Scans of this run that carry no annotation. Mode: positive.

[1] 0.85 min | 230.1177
79.8792; 13 | 84.9597; 113 | 88.0541; 13 | 157.0649; 15 |
171.0804; 87 | 189.0912; 20 | 200.1071; 101 | 230.1178; 999

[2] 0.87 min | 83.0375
62.0241; 229 | 63.0229; 39 | 71.0292; 999 | 72.0279; 149 |
80.0345; 73

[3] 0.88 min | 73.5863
55.0546; 20 | 56.0499; 26 | 58.0655; 61 | 62.0241; 247 |
62.5246; 22 | 71.0292; 999 | 71.5298; 103 | 72.0809; 168

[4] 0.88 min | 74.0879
56.0499; 26 | 58.0655; 61 | 62.0241; 259 | 62.5245; 39 |
63.0228; 30 | 71.0292; 999 | 71.5297; 187 | 72.0279; 133 |
72.0809; 160

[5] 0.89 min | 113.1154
53.9660; 48 | 70.9798; 111 | 72.9372; 550 | 84.0113; 59 |
85.0841; 160 | 88.9901; 93 | 89.9940; 54 | 90.0009; 232 |
90.9473; 65 | 99.0062; 116 | 102.0219; 69 | 103.0254; 63 |
107.0011; 98 | 113.1156; 999

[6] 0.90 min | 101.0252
56.9650; 72 | 58.9329; 62 | 59.9305; 300 | 59.9407; 392 |
71.0292; 48 | 71.0729; 52 | 78.0370; 107 | 79.0178; 51 |
82.0136; 55 | 89.0017; 999 | 90.0008; 186 | 98.0073; 304 |
99.0061; 47 | 101.0251; 107

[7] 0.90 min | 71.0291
50.5165; 21 | 53.0190; 6 | 56.9652; 32 | 58.9613; 6 |
58.9982; 26 | 59.5215; 20 | 62.0241; 188 | 62.5246; 19 |
71.0292; 999

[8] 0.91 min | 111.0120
68.9823; 201 | 69.9829; 797 | 70.9798; 147 | 83.0145; 516 |
84.0115; 100 | 86.9927; 181 | 87.9936; 836 | 88.0042; 999 |
88.9903; 126 | 97.0096; 250 | 101.0252; 767 | 102.0220; 130 |
105.0034; 122 | 106.0041; 584

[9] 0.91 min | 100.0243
57.9352; 59 | 58.9330; 49 | 59.0348; 47 | 59.9306; 42 |
75.9355; 50 | 78.9992; 136 | 79.9202; 48 | 82.0136; 234 |
88.0043; 999 | 89.0016; 446 | 97.0096; 242 | 97.1302; 42 |
98.0072; 152 | 100.0241; 260

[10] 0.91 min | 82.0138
56.9652; 25 | 62.0240; 269 | 71.0292; 999 | 80.0344; 68 |
82.0138; 124

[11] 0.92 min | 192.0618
82.0138; 46 | 100.0240; 55 | 110.0087; 291 | 128.0193; 999 |
146.0301; 108 | 151.0354; 82 | 168.9779; 67 | 177.7840; 39

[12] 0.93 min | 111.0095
68.9823; 227 | 69.9829; 999 | 70.9798; 155 | 78.9990; 95 |
83.0144; 586 | 84.0114; 99 | 86.9927; 179 | 87.9936; 828 |
88.0041; 931 | 88.9903; 142 | 97.0096; 217 | 101.0252; 701 |
102.0219; 112 | 106.0041; 479

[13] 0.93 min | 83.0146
62.0241; 291 | 63.0229; 49 | 71.0292; 999 | 72.0279; 141 |
80.0345; 65 | 83.0144; 20

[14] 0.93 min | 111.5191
68.9823; 175 | 69.9829; 751 | 70.9798; 999 | 83.0145; 396 |
84.0114; 568 | 84.0808; 191 | 87.9935; 524 | 88.0042; 634 |
88.9903; 713 | 89.0018; 262 | 101.0253; 419 | 102.0219; 558 |
106.0040; 253 | 107.0009; 310

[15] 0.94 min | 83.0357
62.0241; 264 | 63.0229; 44 | 71.0292; 999 | 72.0279; 140 |
80.0344; 68

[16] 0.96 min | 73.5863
62.0241; 248 | 62.5245; 23 | 71.0292; 999 | 71.5297; 115 |
72.0809; 21

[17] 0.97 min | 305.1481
122.9246; 278 | 173.0337; 35 | 183.0426; 58 | 185.0585; 251 |
201.0533; 21 | 228.1008; 23 | 236.9055; 82 | 257.1273; 118 |
259.1431; 999 | 294.9109; 49 | 305.1487; 72

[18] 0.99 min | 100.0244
53.9688; 43 | 57.9354; 43 | 78.9992; 83 | 82.0139; 148 |
88.0043; 999 | 89.0013; 334 | 97.0096; 278 | 98.0075; 92 |
100.0245; 224

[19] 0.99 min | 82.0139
56.9651; 31 | 62.0241; 271 | 71.0292; 999 | 80.0344; 79 |
82.0138; 128

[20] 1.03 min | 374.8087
122.9245; 999 | 196.8779; 33 | 206.8860; 700 | 207.0143; 29 |
212.8518; 68 | 222.9885; 167 | 290.8478; 31

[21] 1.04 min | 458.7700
122.9246; 999 | 200.9117; 28 | 206.8860; 869 | 212.8523; 55 |
222.9886; 138 | 290.8477; 142 | 296.0666; 67

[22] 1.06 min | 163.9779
62.9819; 79 | 96.0700; 68 | 163.9779; 999

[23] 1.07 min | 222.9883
56.0498; 44 | 86.0964; 60 | 87.0997; 662 | 88.0217; 183 |
134.0271; 641 | 162.9558; 999 | 163.9592; 656 | 164.9540; 43

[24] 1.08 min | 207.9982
70.0652; 38 | 72.0809; 999 | 148.9862; 129 | 176.0051; 20 |
184.9705; 26 | 207.9955; 55

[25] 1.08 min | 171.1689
85.0284; 22 | 103.0390; 147 | 111.1479; 35 | 171.1690; 999

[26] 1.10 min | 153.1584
69.0336; 7 | 85.0283; 5 | 99.0439; 6 | 153.1585; 999

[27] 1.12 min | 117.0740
70.0653; 285 | 71.0686; 999 | 117.0742; 391

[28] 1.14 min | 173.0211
57.0339; 33 | 70.0653; 165 | 75.0443; 26 | 98.9843; 999 |
131.9299; 36 | 149.9408; 33 | 173.0215; 22

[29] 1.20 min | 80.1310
58.0703; 62 | 60.0749; 82 | 61.0922; 394 | 62.0890; 999

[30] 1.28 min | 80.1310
58.0703; 72 | 60.0749; 81 | 61.0922; 384 | 62.0890; 999

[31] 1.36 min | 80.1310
58.0703; 54 | 60.0748; 50 | 61.0922; 361 | 62.0890; 999

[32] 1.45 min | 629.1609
76.0216; 291 | 84.0446; 46 | 116.0165; 30 | 130.0500; 59 |
144.0112; 68 | 162.0220; 287 | 170.0264; 21 | 179.0486; 416 |
233.0591; 94 | 245.0602; 22 | 308.0913; 999

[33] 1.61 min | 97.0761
56.0498; 127 | 73.0631; 43 | 97.0762; 999

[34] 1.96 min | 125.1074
83.0603; 100 | 84.9597; 726 | 102.9703; 66 | 125.1074; 999

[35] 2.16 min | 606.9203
97.0287; 49 | 99.0710; 27 | 136.0619; 999 | 157.0192; 28 |
164.0574; 135 | 208.1960; 96 | 231.0757; 47 | 330.8488; 69 |
384.9263; 36 | 407.8502; 39 | 416.3148; 32 | 475.8857; 48 |
560.9124; 206 | 578.9288; 69

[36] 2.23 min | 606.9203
136.0618; 999 | 153.0950; 43 | 164.0561; 110 | 208.2041; 82 |
293.2446; 38 | 330.8465; 53 | 406.1017; 39 | 560.9170; 225

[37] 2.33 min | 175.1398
127.1247; 25 | 128.1295; 241 | 129.1345; 999 | 138.0903; 28 |
175.1400; 115

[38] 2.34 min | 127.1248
96.0858; 9 | 97.0921; 8 | 99.1077; 40 | 100.1139; 37 |
107.0795; 37 | 108.0857; 114 | 109.0920; 77 | 127.1248; 999

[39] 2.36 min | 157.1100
80.0605; 48 | 81.0668; 74 | 82.0731; 65 | 83.0792; 78 |
101.1202; 60 | 106.9921; 70 | 109.0920; 999 | 110.0983; 672 |
113.0868; 975 | 125.0030; 74 | 129.1153; 69 | 137.0868; 238 |
138.0933; 174 | 157.1100; 45

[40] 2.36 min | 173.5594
127.1248; 245 | 128.1310; 999 | 137.0869; 22

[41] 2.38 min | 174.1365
127.1247; 165 | 128.1310; 999 | 129.1340; 166 | 130.1381; 386

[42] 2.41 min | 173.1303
126.1185; 131 | 127.1247; 999 | 128.1310; 759 | 136.0806; 24 |
137.0869; 34 | 173.1303; 84

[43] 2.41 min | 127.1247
99.1075; 40 | 100.1136; 35 | 107.0791; 42 | 108.0859; 113 |
109.0919; 70 | 127.1248; 999

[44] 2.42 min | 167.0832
84.9598; 106 | 120.0809; 143 | 121.0843; 999 | 132.0525; 39

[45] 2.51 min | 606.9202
97.0283; 39 | 136.0619; 999 | 152.1570; 28 | 164.0562; 103 |
231.0755; 43 | 243.1998; 31 | 303.9288; 42 | 330.8490; 66 |
560.9174; 192 | 578.9253; 62

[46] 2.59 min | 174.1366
73.0286; 45 | 104.9829; 35 | 116.1493; 37 | 127.1245; 134 |
128.1311; 999 | 148.9769; 34 | 174.1368; 109

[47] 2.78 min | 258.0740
76.0633; 157 | 103.9898; 150 | 128.0020; 762 | 142.8787; 153 |
146.0125; 999 | 155.9963; 173 | 164.0238; 438 | 200.0594; 267 |
210.0433; 391 | 218.0701; 634 | 228.0548; 422

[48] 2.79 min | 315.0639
161.9850; 87 | 184.0059; 77 | 226.0164; 258 | 234.0435; 153 |
244.0271; 189 | 256.0276; 62 | 274.0368; 420 | 292.0482; 999

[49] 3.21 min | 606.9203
62.9276; 34 | 136.0620; 999 | 151.0232; 47 | 164.0579; 81 |
326.3663; 46 | 330.8470; 72 | 464.8943; 62 | 560.9094; 199

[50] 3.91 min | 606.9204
50.6357; 48 | 72.1372; 50 | 72.2520; 47 | 136.0618; 999 |
164.0567; 102 | 164.6909; 57 | 207.6139; 127 | 207.6365; 103 |
252.5867; 55 | 560.9153; 180

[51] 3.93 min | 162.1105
74.0791; 8 | 80.9452; 17 | 84.9594; 9 | 119.0710; 26 |
131.0714; 22 | 132.0776; 38 | 133.0842; 25 | 134.0934; 218 |
135.0996; 309 | 138.9862; 34 | 139.9823; 73 | 144.0779; 18 |
145.0842; 24 | 162.1106; 999

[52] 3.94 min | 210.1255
147.0667; 71 | 148.0704; 114 | 149.0743; 227 | 149.1078; 45 |
164.1188; 28 | 192.0930; 105 | 193.0968; 999 | 210.1247; 24

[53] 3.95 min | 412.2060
69.0666; 25 | 111.0023; 21 | 144.0802; 31 | 146.0602; 170 |
147.0666; 194 | 147.0999; 38 | 159.0910; 22 | 162.1115; 41 |
188.0707; 975 | 191.0895; 999 | 205.0974; 512 | 208.1163; 572 |
212.2547; 25 | 245.1373; 25

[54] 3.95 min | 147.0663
70.0455; 59 | 119.0715; 999 | 147.0666; 641

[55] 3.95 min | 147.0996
51.4991; 41 | 119.0717; 681 | 131.2860; 51 | 138.5648; 44 |
147.0996; 999

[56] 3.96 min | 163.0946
80.9452; 227 | 98.9558; 38 | 99.8763; 24 | 116.9662; 109 |
119.0715; 618 | 120.0776; 41 | 133.0848; 38 | 135.0994; 346 |
136.1037; 94 | 139.9823; 999 | 163.0944; 460

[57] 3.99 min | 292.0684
56.9653; 42 | 84.9598; 44 | 174.0232; 89 | 192.0329; 61 |
220.0844; 146 | 246.0648; 123 | 264.0737; 999 | 282.0846; 269 |
292.0703; 121

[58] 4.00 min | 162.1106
80.9451; 103 | 99.0796; 42 | 116.9662; 72 | 134.0934; 242 |
135.0998; 316 | 138.9852; 193 | 139.9823; 411 | 162.1105; 999

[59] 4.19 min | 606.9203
136.0619; 999 | 164.0567; 107 | 330.8438; 92 | 560.9164; 156

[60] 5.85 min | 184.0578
56.9651; 50 | 86.0963; 129 | 101.9500; 237 | 113.9637; 98 |
119.9605; 66 | 125.0000; 48 | 130.0308; 49 | 138.0385; 61 |
147.0444; 53 | 152.0367; 341 | 155.9770; 83 | 161.0417; 999 |
170.0470; 558

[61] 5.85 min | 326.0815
285.0544; 116 | 303.0249; 22 | 303.0657; 999 | 321.0761; 396

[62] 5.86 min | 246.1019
99.0522; 20 | 211.0870; 23 | 228.0913; 342 | 229.0975; 999 |
246.1019; 98

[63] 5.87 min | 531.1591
59.0150; 35 | 59.0180; 17 | 285.0612; 370 | 303.0357; 17 |
303.0658; 820 | 303.1059; 30 | 321.0769; 234 | 531.1560; 999

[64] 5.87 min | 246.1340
201.1022; 20 | 210.0809; 22 | 211.0868; 30 | 228.0912; 591 |
229.0975; 999

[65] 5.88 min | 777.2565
59.0152; 26 | 285.0559; 64 | 303.0660; 460 | 303.9062; 21 |
321.0773; 124 | 531.1559; 999 | 531.2493; 34 | 532.1610; 22

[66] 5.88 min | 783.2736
208.0942; 41 | 269.0651; 20 | 269.0902; 760 | 269.1234; 27 |
291.0722; 999 | 401.8091; 23 | 537.1733; 291

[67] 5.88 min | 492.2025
228.0912; 864 | 229.0975; 891 | 246.1018; 977 | 247.1081; 999

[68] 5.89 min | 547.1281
54.9290; 41 | 60.0562; 36 | 97.0287; 227 | 301.0270; 114 |
319.0382; 789 | 547.1273; 999

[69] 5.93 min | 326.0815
139.8891; 52 | 208.0240; 135 | 285.0573; 132 | 303.0658; 999 |
321.0757; 383

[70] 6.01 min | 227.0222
90.9769; 170 | 146.0899; 122 | 192.9842; 123 | 205.7630; 105 |
210.9913; 218 | 227.0222; 999

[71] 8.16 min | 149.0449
87.1216; 200 | 90.0905; 160 | 138.0775; 170 | 149.0450; 999

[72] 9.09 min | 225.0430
76.9350; 15 | 79.1024; 16 | 184.0187; 18 | 225.0431; 999

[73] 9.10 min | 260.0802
200.0576; 74 | 225.0432; 999 | 227.0219; 229 | 229.0010; 113

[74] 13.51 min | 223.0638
84.1107; 64 | 198.0408; 74 | 207.0332; 110 | 209.0123; 106 |
223.0643; 999

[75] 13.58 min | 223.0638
116.1130; 80 | 131.1678; 86 | 138.0078; 85 | 223.0638; 999

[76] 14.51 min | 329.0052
98.9842; 999 | 107.9664; 42 | 174.9930; 201 | 176.9892; 106 |
193.1860; 39 | 251.0002; 52 | 252.9962; 58 | 291.1913; 32 |
319.0394; 32

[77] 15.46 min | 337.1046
59.0586; 60 | 59.9498; 54 | 337.1049; 999

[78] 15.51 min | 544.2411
85.9214; 22 | 86.0963; 32 | 115.9187; 26 | 124.9378; 252 |
142.9484; 62 | 167.9799; 296 | 184.0741; 190 | 185.9905; 106 |
207.8403; 50 | 207.8627; 34 | 241.1753; 25 | 483.1901; 156 |
490.4206; 26 | 544.2415; 999

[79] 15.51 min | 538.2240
136.9314; 57 | 154.9416; 63 | 192.9580; 43 | 210.9670; 117 |
341.1802; 232 | 477.1717; 999 | 495.1804; 76 | 538.2260; 71

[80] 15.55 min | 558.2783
86.0963; 147 | 146.9822; 313 | 207.8967; 124 | 207.9191; 153 |
285.2417; 216 | 431.2168; 339 | 490.2903; 999 | 534.7054; 75

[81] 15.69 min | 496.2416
51.9868; 21 | 67.8829; 22 | 69.0194; 23 | 69.0557; 22 |
124.9375; 233 | 142.9483; 46 | 167.9799; 319 | 184.0738; 50 |
185.9906; 104 | 350.1372; 22 | 432.2136; 27 | 435.1895; 151 |
453.1982; 54 | 496.2414; 999

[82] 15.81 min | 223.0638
147.9824; 24 | 149.0236; 36 | 207.0329; 91 | 209.0120; 96 |
213.2221; 29 | 223.0638; 999

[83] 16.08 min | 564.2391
55.9079; 35 | 136.9312; 30 | 154.9425; 54 | 172.9533; 45 |
179.9829; 124 | 192.9588; 26 | 207.8744; 79 | 210.9682; 63 |
228.9799; 32 | 367.1945; 277 | 503.1031; 50 | 503.1869; 999 |
521.2051; 168 | 564.2475; 171

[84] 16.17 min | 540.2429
136.9316; 26 | 154.9424; 39 | 172.9520; 28 | 179.9822; 55 |
210.9686; 69 | 228.9786; 38 | 343.1941; 306 | 361.2048; 22 |
423.1600; 20 | 479.1064; 31 | 479.1872; 999 | 497.1986; 234 |
540.2430; 123

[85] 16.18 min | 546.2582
124.9376; 270 | 142.9482; 52 | 167.9795; 316 | 184.0732; 104 |
185.9906; 98 | 189.7899; 21 | 226.0002; 26 | 420.0163; 25 |
485.1998; 114 | 503.2144; 29 | 546.2571; 999

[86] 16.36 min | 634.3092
58.9150; 58 | 79.9667; 49 | 86.0966; 279 | 146.9818; 454 |
375.9340; 56 | 383.2571; 74 | 507.2491; 606 | 566.3210; 999

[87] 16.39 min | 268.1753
59.0314; 57 | 73.0469; 85 | 75.0262; 69 | 77.0416; 44 |
91.0576; 57 | 93.0368; 46 | 98.9842; 999 | 105.0724; 30 |
155.0468; 101 | 156.0499; 49 | 207.8874; 41 | 211.1093; 36 |
212.1136; 52 | 245.2300; 178

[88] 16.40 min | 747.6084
60.0811; 22 | 86.0965; 102 | 87.1000; 31 | 125.0001; 48 |
184.0734; 999 | 185.0766; 134

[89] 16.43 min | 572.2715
124.9376; 310 | 142.9484; 54 | 167.9800; 359 | 169.8623; 27 |
184.0737; 29 | 185.9908; 103 | 219.7540; 32 | 290.7148; 31 |
511.2181; 152 | 572.2736; 999

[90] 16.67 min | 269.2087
59.0312; 62 | 73.0467; 123 | 75.0259; 97 | 91.0573; 79 |
93.0366; 123 | 101.0530; 66 | 105.0733; 52 | 246.2320; 275 |
269.2087; 999

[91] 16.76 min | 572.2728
69.9491; 31 | 74.9655; 32 | 124.9372; 220 | 142.9480; 75 |
167.9797; 283 | 184.0728; 120 | 185.9900; 65 | 347.0609; 34 |
511.2184; 180 | 572.2729; 999

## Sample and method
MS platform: Q Exactive HF
Preparation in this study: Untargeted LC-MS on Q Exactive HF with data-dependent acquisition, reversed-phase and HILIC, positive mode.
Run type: pooled QC
Method: reversed-phase LC, positive mode, DDA
Data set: Metabolomics Workbench ST001429 - GNPS MYC regulates ribosome biogenesis and mitochondrial gene expression programs through its interaction with Host Cell Factor-1
MassIVE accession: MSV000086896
